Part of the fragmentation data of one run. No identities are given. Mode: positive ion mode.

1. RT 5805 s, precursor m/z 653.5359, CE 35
#m/e,Relative
315.2767,2
333.3507,3
383.3282,9
387.0261,6
389.1800,11
403.3347,10
405.0554,3
415.0229,2
429.7545,5
485.8008,6
550.6076,3
571.6650,3
593.4691,3
599.6165,5
611.7643,3
623.5848,3
635.5812,100
636.1964,4
638.0488,3

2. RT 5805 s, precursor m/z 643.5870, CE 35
#m/e,Relative
287.1839,17
327.0184,13
389.1458,27
481.6868,36
552.2790,35
569.6183,94
571.7252,57
602.1133,100
625.8257,81

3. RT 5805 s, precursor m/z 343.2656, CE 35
#m/e,Relative
166.0423,2
203.2359,4
247.1066,3
249.0981,2
307.1656,2
325.2945,100

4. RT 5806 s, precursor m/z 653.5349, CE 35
#m/e,Relative
219.1628,3
238.3006,3
323.2900,3
362.8775,3
387.3341,7
389.3168,4
403.3599,14
407.0627,2
442.7328,5
443.4954,7
483.7660,2
599.5333,5
603.6657,4
617.4509,4
622.1093,5
625.6244,3
635.6245,100
636.9274,21

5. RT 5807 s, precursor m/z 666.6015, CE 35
#m/e,Relative
318.1502,12
319.0540,6
322.9178,25
373.4396,10
398.2121,11
454.0732,11
455.0837,32
458.1296,13
532.3243,36
599.5552,3
608.4630,15
610.2993,8
612.7566,19
617.0888,4
620.4001,16
630.9359,22
634.1548,15
647.1365,5
648.5217,100
661.0914,5

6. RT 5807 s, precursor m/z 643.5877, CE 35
#m/e,Relative
329.0118,55
489.1215,95
565.4917,72
625.3646,100
627.8312,95

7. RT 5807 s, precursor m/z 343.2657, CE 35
#m/e,Relative
109.0875,3
124.9505,2
249.2711,3
297.3234,2
325.2774,100

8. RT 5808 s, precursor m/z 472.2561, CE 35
#m/e,Relative
192.0946,5
192.9276,7
211.1537,12
217.9037,7
232.9102,14
239.9566,29
277.2550,5
313.9696,3
405.4433,4
423.1798,18
435.9147,22
454.1892,100
457.1159,7

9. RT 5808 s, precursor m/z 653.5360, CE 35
#m/e,Relative
190.9530,3
383.2887,4
384.3383,2
387.4010,9
389.2069,3
401.1270,11
403.4828,15
415.1346,4
425.4660,3
431.4840,8
443.0177,3
443.7148,3
453.4009,6
471.6573,4
547.3112,3
591.2966,5
599.8676,6
611.5571,8
613.2136,3
635.5500,100
637.0121,18
639.1937,3

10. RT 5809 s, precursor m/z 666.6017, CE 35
#m/e,Relative
226.2875,27
293.0823,59
311.6609,19
317.1183,25
323.1169,100
377.4254,64
423.0942,43
487.8876,28
526.5115,24
538.1887,39
541.1624,36
553.5373,31
573.9779,26
578.5895,20
592.3237,22
595.7918,34
603.5673,26
606.3152,20
628.0567,36
636.6589,94
648.1174,96
651.6185,28

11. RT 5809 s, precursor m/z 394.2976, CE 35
#m/e,Relative
112.9586,19
119.0194,12
135.0292,24
151.1862,22
168.9181,25
220.1493,100
240.2763,31
253.9233,51
258.3024,19
297.1452,12
327.2261,46
334.9982,22
343.0834,49
345.0607,30
351.1477,18
359.2288,42
363.0620,11
367.9575,12
375.6850,64
376.3418,89
377.1433,24
380.3879,56

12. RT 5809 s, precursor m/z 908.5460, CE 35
#m/e,Relative
271.3178,7
327.0180,4
329.0771,18
477.1710,18
477.7762,4
505.1269,5
589.2226,3
611.3794,4
621.0829,8
627.2373,6
655.3228,3
671.4470,15
681.0876,6
683.2695,8
699.4312,6
759.4564,10
787.3058,46
851.7001,4
854.8700,7
872.8084,12
891.1789,100
892.0732,13

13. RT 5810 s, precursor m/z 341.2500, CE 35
#m/e,Relative
122.9493,4
138.9594,4
140.0112,4
143.0244,8
158.9338,4
185.0724,3
201.0558,2
205.1656,2
211.0773,11
233.2766,4
239.0856,3
245.1581,4
251.2764,2
253.2346,3
264.0416,5
299.3126,5
323.3576,100

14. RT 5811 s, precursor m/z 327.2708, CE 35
#m/e,Relative
213.0275,4
214.1257,5
226.1851,3
228.1621,4
249.3111,5
250.2879,6
279.2603,3
282.2269,4
292.3008,4
297.2565,5
310.2148,100
311.0872,3

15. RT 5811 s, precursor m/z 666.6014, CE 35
#m/e,Relative
255.0385,5
282.9770,6
310.9045,13
337.1104,10
355.3382,10
365.3894,5
401.0004,7
413.2208,3
416.7180,8
529.3727,3
549.4728,3
559.2642,4
563.2399,12
594.4897,7
595.6055,8
598.0095,6
603.5454,5
617.1777,4
625.2924,8
648.3711,100
649.3326,15
649.9529,9

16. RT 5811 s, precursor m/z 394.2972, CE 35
#m/e,Relative
155.0509,40
183.0444,12
191.0470,20
197.1357,26
226.2560,13
260.0615,12
275.2945,17
285.0822,6
286.9838,12
307.3044,14
313.3546,23
327.1729,27
341.2549,13
344.9637,74
353.1602,33
376.1671,64
377.2955,100

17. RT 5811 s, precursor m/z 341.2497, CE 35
#m/e,Relative
143.0668,5
158.9852,3
173.1349,2
182.9806,2
211.2078,6
287.1266,2
295.1776,3
305.1859,5
323.2431,100
323.9731,3

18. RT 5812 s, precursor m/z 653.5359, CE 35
#m/e,Relative
388.2338,15
389.3575,10
399.2988,12
401.3315,9
403.2677,9
404.3560,7
416.0410,12
439.7028,5
443.7365,4
458.0831,4
471.3679,8
472.4103,6
566.9130,5
581.3177,5
599.7589,17
600.6464,3
612.3568,3
618.3807,5
620.6057,7
635.9318,34
636.6077,100
637.6601,8

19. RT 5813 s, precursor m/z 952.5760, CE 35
#m/e,Relative
329.2998,6
353.1642,6
463.2440,6
477.3429,10
479.2385,3
485.2491,4
521.1668,5
655.4120,7
685.5305,4
699.3714,5
700.4743,8
727.3958,4
742.8735,7
786.7242,4
805.5706,4
831.3364,19
860.6987,7
891.4622,7
893.9014,9
935.3962,100
936.3871,18
937.1611,4

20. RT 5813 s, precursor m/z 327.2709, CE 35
#m/e,Relative
212.9410,3
214.0853,6
250.1756,5
279.2935,2
292.2990,4
297.1246,7
310.2771,100
311.1146,2

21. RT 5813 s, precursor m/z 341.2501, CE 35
#m/e,Relative
142.9819,4
158.8510,3
168.9136,3
187.1381,5
241.1966,2
247.2314,6
305.2979,4
323.3278,100

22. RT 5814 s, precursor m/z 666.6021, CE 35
#m/e,Relative
267.1147,13
279.2427,45
291.0322,38
329.3007,19
386.8705,16
400.9725,12
439.5384,97
453.2084,24
467.8384,28
469.3787,55
497.7516,37
565.3260,19
573.7607,76
580.7383,38
587.5198,12
609.6976,56
613.6586,19
618.0107,57
620.7953,12
623.3588,14
639.3107,78
649.5218,100

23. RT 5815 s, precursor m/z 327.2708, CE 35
#m/e,Relative
128.9978,3
213.1713,2
214.1254,5
228.1098,3
241.8193,2
250.1859,5
279.0869,3
282.1131,4
292.2112,6
297.1964,4
309.2896,20
310.1958,100

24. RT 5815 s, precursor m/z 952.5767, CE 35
#m/e,Relative
295.0582,9
373.1120,7
431.1035,4
433.2161,5
549.7813,6
697.1407,11
697.9670,4
699.5048,4
701.4460,8
715.5568,5
787.3687,4
831.3505,35
833.4190,4
891.5456,2
935.5530,100
936.7412,5

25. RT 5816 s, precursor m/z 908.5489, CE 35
#m/e,Relative
309.0411,3
327.0828,3
329.0571,5
355.0249,4
371.3405,5
375.1806,3
400.9131,3
460.7990,3
521.0430,6
523.3004,9
551.4398,3
608.8585,8
611.2380,2
637.2579,3
653.4525,3
655.4658,5
697.5742,2
725.1668,2
743.3400,2
757.6275,4
787.3568,24
891.3148,100

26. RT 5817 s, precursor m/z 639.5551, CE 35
#m/e,Relative
219.2303,17
259.1407,7
309.2572,7
319.1473,5
347.2970,9
357.3985,9
371.4041,20
387.3519,34
389.2372,47
407.0409,24
408.2553,10
488.2993,15
495.3830,6
542.3863,6
550.1193,5
593.1905,13
598.1105,30
611.5756,23
615.9861,16
621.5145,100
622.5627,9
623.6648,5

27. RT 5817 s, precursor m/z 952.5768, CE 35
#m/e,Relative
347.4115,9
370.7020,5
373.2866,13
417.2290,5
431.0133,14
449.1219,4
521.1296,5
551.2571,4
567.4005,6
683.3072,9
697.2921,25
701.3130,5
727.5640,10
769.4385,3
785.3347,4
803.7403,6
831.0431,40
909.7303,4
929.2005,13
935.3615,100
936.3764,8
937.0142,5

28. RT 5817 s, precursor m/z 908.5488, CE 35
#m/e,Relative
269.1536,3
309.2341,2
329.1156,13
373.2786,5
388.0955,3
415.3416,4
425.8342,6
477.2903,4
505.0580,3
522.2933,8
523.0539,3
593.1558,4
608.7341,14
639.2573,4
683.2991,14
699.3860,3
743.4343,7
778.1282,4
787.3639,49
847.5092,20
889.9235,8
891.3527,100

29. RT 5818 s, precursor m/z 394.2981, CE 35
#m/e,Relative
136.8411,14
151.0502,17
169.0366,14
169.8159,21
217.0855,35
218.2043,12
244.9652,11
252.1027,22
279.1594,23
305.0146,10
311.1518,25
314.8966,22
323.2751,43
327.0689,15
328.9857,21
341.2610,29
343.2699,11
353.3204,15
358.9206,24
363.2906,13
376.2306,100
377.3789,67

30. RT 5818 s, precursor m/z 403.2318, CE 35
#m/e,Relative
135.0415,5
137.0065,2
138.0061,2
152.9058,8
233.2879,10
272.8747,8
328.8692,100
360.9685,18
385.3474,14

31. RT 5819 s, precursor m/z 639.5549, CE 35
#m/e,Relative
219.2111,19
272.2975,23
371.2764,39
387.2000,51
389.1960,100
391.3911,15
406.3351,60
409.3568,8
430.3716,14
446.2722,16
467.6714,13
479.5649,9
481.2499,19
552.9533,52
564.6796,8
598.5901,73
603.1749,13
611.4450,32
612.5397,5
621.2885,24
621.9601,18

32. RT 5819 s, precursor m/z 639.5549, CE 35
#m/e,Relative
200.9216,41
205.1721,44
297.0956,16
345.8386,18
387.2167,25
389.1327,100
398.9312,34
406.1305,76
416.4863,17
429.9151,22
431.2871,24
511.9057,44
560.3926,16
573.0620,94
590.7128,27
591.8389,15
594.6268,41
599.2020,13
621.4123,96
622.2421,68
622.8432,54
623.8688,25

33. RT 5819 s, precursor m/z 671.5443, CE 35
#m/e,Relative
222.8385,7
292.1225,2
356.2781,6
387.3635,8
399.4458,4
419.4406,4
423.1188,4
461.3519,12
525.7802,9
566.6001,8
577.9357,7
602.2303,9
603.8423,12
625.1954,4
632.9478,3
635.4523,11
639.2642,3
653.3986,100
654.0283,5
655.6054,7

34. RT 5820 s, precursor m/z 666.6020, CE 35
#m/e,Relative
204.8257,21
331.3173,11
345.3235,16
400.9200,16
406.9903,8
467.3371,9
481.2599,19
499.4763,8
506.5352,8
525.7339,16
555.5136,9
565.0845,11
573.9642,8
579.6263,10
613.5728,32
623.5394,15
625.7679,7
631.7139,17
637.8426,19
639.3165,9
649.5281,100
650.7020,24

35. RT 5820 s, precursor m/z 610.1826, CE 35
#m/e,Relative
267.1053,16
281.2086,11
285.1489,3
295.1340,3
301.2317,3
311.1056,4
327.2581,5
355.0978,100
357.8742,2
370.9409,11
440.8996,3
453.3699,3
455.4223,4
488.9874,4
498.3935,4
522.1638,3
543.6178,6
564.4697,3
568.3934,6
574.5436,2
592.0705,11
592.8909,4

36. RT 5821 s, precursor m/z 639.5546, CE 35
#m/e,Relative
205.0690,13
219.0418,9
302.1898,6
303.1213,6
316.9476,4
369.3362,27
387.2345,31
389.2375,57
407.2693,30
461.7449,5
539.1805,8
551.1376,5
551.9677,5
553.3505,6
569.1949,11
579.2877,8
581.1517,4
584.5435,6
598.1286,8
611.5565,11
621.4383,100
623.0570,11

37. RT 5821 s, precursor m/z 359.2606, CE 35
#m/e,Relative
233.2153,2
247.1498,5
251.3047,32
265.3021,10
269.2448,2
341.3432,100

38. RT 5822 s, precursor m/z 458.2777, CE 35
#m/e,Relative
164.1298,6
196.9133,10
205.0398,10
225.0624,6
271.1751,6
279.2374,10
363.3716,5
381.1883,11
385.2844,5
392.9618,7
396.4416,11
399.1706,12
409.2096,13
412.4350,5
421.1721,6
422.2830,6
427.2336,13
430.4690,9
438.9095,13
439.8542,100
440.6939,65
441.4120,32

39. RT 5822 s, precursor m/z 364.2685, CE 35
#m/e,Relative
120.9869,8
142.0923,27
151.0136,8
154.8241,8
156.8919,10
163.0982,8
167.2192,6
171.0497,6
176.9337,9
219.2346,18
230.0196,8
262.0192,6
268.2070,6
297.2725,22
304.8295,19
313.8205,6
315.0342,46
319.3330,7
328.7047,38
332.9508,10
336.1417,7
346.2576,100

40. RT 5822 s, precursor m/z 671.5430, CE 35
#m/e,Relative
193.1358,7
265.2826,13
269.0847,6
284.3501,3
322.0683,6
404.9520,10
409.2720,6
419.2544,4
479.3918,5
577.7777,4
611.8578,3
615.3959,3
617.6437,5
622.2729,6
623.5524,3
626.5701,5
635.6871,3
638.6176,4
645.4842,21
652.9676,21
653.5772,100
654.9329,5

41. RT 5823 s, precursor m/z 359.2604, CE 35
#m/e,Relative
133.0126,3
247.2359,4
251.2743,33
265.1269,21
303.1588,2
340.7424,5
341.3757,100

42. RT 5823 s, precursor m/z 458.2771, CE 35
#m/e,Relative
155.0726,28
399.8878,38
416.3310,32
422.2400,24
425.2589,13
439.8018,62
441.2973,100

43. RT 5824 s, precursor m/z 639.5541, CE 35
#m/e,Relative
204.9484,27
237.0800,18
341.2016,11
362.1804,8
369.4171,27
371.1110,48
386.9807,67
388.0278,17
389.2717,67
390.3025,100
408.2365,56
430.1321,51
431.3947,31
595.4321,29
596.4091,19
604.7183,17
606.6583,8
611.4129,25
612.4842,15
621.4261,16
622.0472,42
623.0546,61

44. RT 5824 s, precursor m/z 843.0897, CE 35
#m/e,Relative
416.1386,28
425.2863,33
538.5913,33
552.1677,12
560.3940,39
715.7404,31
750.8170,31
806.4407,100
824.4135,99
826.5467,37

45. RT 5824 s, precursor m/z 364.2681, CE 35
#m/e,Relative
131.1497,12
132.9680,26
149.0257,8
169.1501,22
183.1092,12
185.0522,7
235.1766,25
277.3444,32
279.1638,18
280.0374,7
292.2487,10
301.0118,6
314.8344,19
318.2289,6
322.9173,7
328.3537,48
329.1106,18
332.9811,6
336.1532,8
346.2296,100
347.1468,42
351.7337,18

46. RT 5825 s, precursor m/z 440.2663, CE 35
#m/e,Relative
134.8773,5
164.9898,12
201.0580,5
223.2032,6
239.0174,8
252.8631,5
259.2154,8
281.0834,8
295.3467,10
297.9626,9
339.0803,27
346.2661,9
353.2563,15
386.3388,4
387.2733,13
390.7445,5
403.1516,7
404.2337,5
405.0662,13
412.2427,4
422.0762,100
425.4251,4

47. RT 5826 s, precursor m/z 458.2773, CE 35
#m/e,Relative
197.0564,9
207.1170,11
208.1431,19
263.0300,15
265.2932,9
276.7935,11
313.7320,13
328.1256,8
331.2701,8
359.1299,14
391.1618,10
409.1483,9
412.4740,16
413.1802,15
422.1024,14
423.3191,21
426.8135,72
430.3244,10
433.4209,11
440.2855,100
441.2164,70
455.9396,10

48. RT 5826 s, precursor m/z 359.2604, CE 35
#m/e,Relative
247.2043,4
251.2982,25
253.1406,4
265.2180,15
315.1507,2
341.2387,100
342.1146,2

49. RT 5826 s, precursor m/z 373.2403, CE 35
#m/e,Relative
119.0114,17
133.1441,12
154.8131,13
163.0064,12
207.0965,15
211.1530,24
227.2898,16
228.0840,24
243.2712,40
249.2687,12
279.2985,52
304.0767,15
312.0499,11
313.2645,57
317.2198,76
319.3685,12
326.9440,26
337.1122,29
337.7274,14
339.4106,13
341.9376,13
354.7896,100

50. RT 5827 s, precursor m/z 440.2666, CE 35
#m/e,Relative
147.0686,6
149.1914,8
163.1439,5
165.1535,18
167.1790,7
187.1751,11
259.3253,6
271.0784,10
317.1863,7
353.2756,20
373.1694,18
375.2672,10
379.2250,10
380.4706,6
386.9973,20
390.8861,13
405.2040,9
406.0400,8
411.3754,15
421.4288,24
422.1523,100
423.1824,12

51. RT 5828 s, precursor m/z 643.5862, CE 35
#m/e,Relative
227.2043,29
355.2896,13
372.0222,7
374.9014,100
401.2051,17
436.4643,28
453.0297,23
457.3219,11
507.2881,9
509.5699,10
518.3539,7
553.3606,26
570.7011,17
572.0754,13
581.3790,82
597.7528,25
600.4318,31
608.6495,6
625.0148,79
625.9037,75

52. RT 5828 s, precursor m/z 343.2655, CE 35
#m/e,Relative
324.7404,15
325.3816,100

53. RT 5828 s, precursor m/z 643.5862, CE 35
#m/e,Relative
195.0428,21
238.8333,14
290.3209,20
307.3666,15
355.2670,16
372.9926,34
377.4210,21
416.3580,34
459.0427,22
517.1959,25
529.0295,17
576.9159,34
580.2142,29
581.1677,23
591.5377,27
595.1887,64
595.9278,33
598.7521,54
609.3000,20
626.7425,47
627.4517,100
629.2625,35

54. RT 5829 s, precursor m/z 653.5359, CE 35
#m/e,Relative
247.1652,2
265.3092,4
341.3258,4
387.2778,5
389.3221,4
403.2606,12
625.9307,2
635.6232,100
636.7186,5
637.3210,4

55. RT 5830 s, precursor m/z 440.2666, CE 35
#m/e,Relative
159.0352,4
160.9503,4
163.2127,6
166.9244,5
171.1465,5
191.0463,4
257.2652,3
281.1355,4
294.3157,4
339.2017,7
342.1512,3
353.4347,14
366.0062,5
387.1012,14
388.7861,4
394.2507,4
404.3248,15
405.3814,13
409.4146,10
422.0804,100
423.2886,20
424.1698,5

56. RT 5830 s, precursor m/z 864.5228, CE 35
#m/e,Relative
329.2244,3
445.2722,4
477.0269,5
618.7836,3
627.3887,5
639.4162,5
719.9244,4
743.4992,13
828.1476,6
847.3201,100

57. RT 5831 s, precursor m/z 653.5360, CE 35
#m/e,Relative
265.2288,3
285.3303,3
355.4341,2
387.3439,6
389.1657,2
403.4197,10
471.5634,3
548.9713,2
599.6448,3
619.8077,3
635.6906,100
637.0333,10

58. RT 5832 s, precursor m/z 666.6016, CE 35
#m/e,Relative
196.0155,26
205.2487,9
363.1550,16
393.3263,22
401.4792,9
487.7128,16
491.8984,5
536.2279,9
549.1150,7
558.7969,5
575.4067,24
579.3734,15
585.2946,30
599.2484,14
608.1594,12
620.6396,21
623.9283,7
625.2835,23
634.9992,5
643.9775,5
648.2545,100
649.6158,8

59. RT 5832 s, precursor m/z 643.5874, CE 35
#m/e,Relative
213.0921,5
292.8057,5
315.1326,3
371.9886,14
389.2411,6
393.3882,6
453.6587,6
469.1325,4
489.2793,15
549.4429,27
558.8119,9
578.6573,4
589.6231,9
602.5623,29
608.1311,35
611.3512,13
615.7543,5
624.9186,17
625.6717,100
627.1494,35
629.0717,4

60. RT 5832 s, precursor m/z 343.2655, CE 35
#m/e,Relative
287.1475,3
307.0253,3
325.2267,100

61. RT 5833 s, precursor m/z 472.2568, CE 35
#m/e,Relative
136.9067,9
147.0959,8
160.8171,10
174.9012,11
197.1895,26
217.9762,12
238.0933,26
255.0804,12
335.7160,8
337.2349,9
408.2791,17
413.4299,11
418.2468,19
422.2486,10
423.3848,17
426.2659,17
430.9416,8
435.5341,7
440.9945,20
453.6695,33
454.2791,100
462.7837,17

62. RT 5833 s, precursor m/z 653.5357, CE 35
#m/e,Relative
299.2027,3
321.9728,3
383.2553,7
387.1636,2
389.2036,3
443.3612,8
445.2016,4
519.7680,3
569.0128,6
617.2319,2
625.3829,2
634.9841,3
635.7211,100
637.0770,7
639.1189,2

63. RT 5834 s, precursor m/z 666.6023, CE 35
#m/e,Relative
311.0880,50
400.4434,57
438.8483,26
453.2482,13
592.3765,54
599.8502,27
619.8584,11
648.3189,67
649.3825,17
650.0275,100

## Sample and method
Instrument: LTQ-FT (Thermo Fisher Scientific)
Sample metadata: blank or medium control
Data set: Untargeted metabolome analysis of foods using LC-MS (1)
